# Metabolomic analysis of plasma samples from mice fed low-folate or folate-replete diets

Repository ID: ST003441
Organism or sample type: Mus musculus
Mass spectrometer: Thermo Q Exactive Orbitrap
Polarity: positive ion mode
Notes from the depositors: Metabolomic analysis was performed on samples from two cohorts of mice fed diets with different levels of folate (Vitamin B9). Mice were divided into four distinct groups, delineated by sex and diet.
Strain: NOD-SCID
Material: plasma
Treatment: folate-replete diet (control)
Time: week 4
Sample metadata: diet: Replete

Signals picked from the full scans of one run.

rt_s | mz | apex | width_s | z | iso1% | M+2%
343 | 150.055 | 7.4e4 | 8 | - | - | -
344 | 209.092 | 8.4e5 | 20 | 1 | 20 | -
344 | 173.129 | 3.4e5 | 18 | - | - | -
344 | 176.066 | 2.3e5 | 25 | - | - | -
344 | 621.562 | 1.3e5 | 7 | - | - | -
344 | 764.520 | 7.9e4 | 22 | - | - | -
344 | 223.033 | 7.8e4 | 13 | - | - | -
344 | 139.162 | 7.5e4 | 15 | - | - | -
345 | 85.028 | 5.8e5 | 6 | - | - | -
345 | 84.508 | 3.3e5 | 10 | - | - | -
345 | 294.154 | 2.5e5 | 23 | - | - | -
345 | 235.050 | 2.2e5 | 17 | - | - | -
345 | 515.316 | 1.7e5 | 26 | - | - | -
345 | 394.189 | 1.5e5 | 23 | - | - | -
345 | 96.863 | 9.9e4 | 9 | - | - | -
345 | 173.137 | 9.0e4 | 12 | - | - | -
345 | 92.732 | 8.6e4 | 12 | - | - | -
345 | 744.588 | 7.8e4 | 48 | - | - | -
345 | 89.842 | 7.4e4 | 18 | - | - | -
347 | 138.116 | 6.8e5 | 17 | - | - | -
347 | 132.097 | 5.5e5 | 16 | - | - | -
347 | 873.785 | 4.2e5 | 13 | 3 | 128 | -
347 | 370.233 | 2.8e5 | 22 | - | - | -
347 | 132.063 | 2.5e5 | 12 | - | - | -
347 | 132.143 | 2.1e5 | 20 | - | - | -
347 | 87.063 | 1.4e5 | 13 | - | - | -
347 | 87.093 | 1.2e5 | 18 | - | - | -
347 | 180.146 | 9.5e4 | 14 | - | - | -
347 | 163.087 | 9.1e4 | 8 | - | - | -
347 | 420.331 | 7.5e4 | 26 | - | - | -
348 | 132.106 | 3.6e5 | 16 | - | - | -
348 | 676.207 | 2.1e5 | 12 | 1 | 39 | -
348 | 116.107 | 2.1e5 | 20 | - | - | -
348 | 87.175 | 1.9e5 | 10 | - | - | -
348 | 229.118 | 1.8e5 | 24 | - | - | -
348 | 134.109 | 1.7e5 | 15 | - | - | -
348 | 92.676 | 1.2e5 | 13 | - | - | -
348 | 362.138 | 1.1e5 | 24 | - | - | -
348 | 170.118 | 1.1e5 | 14 | - | - | -
348 | 422.184 | 1.1e5 | 10 | - | - | -
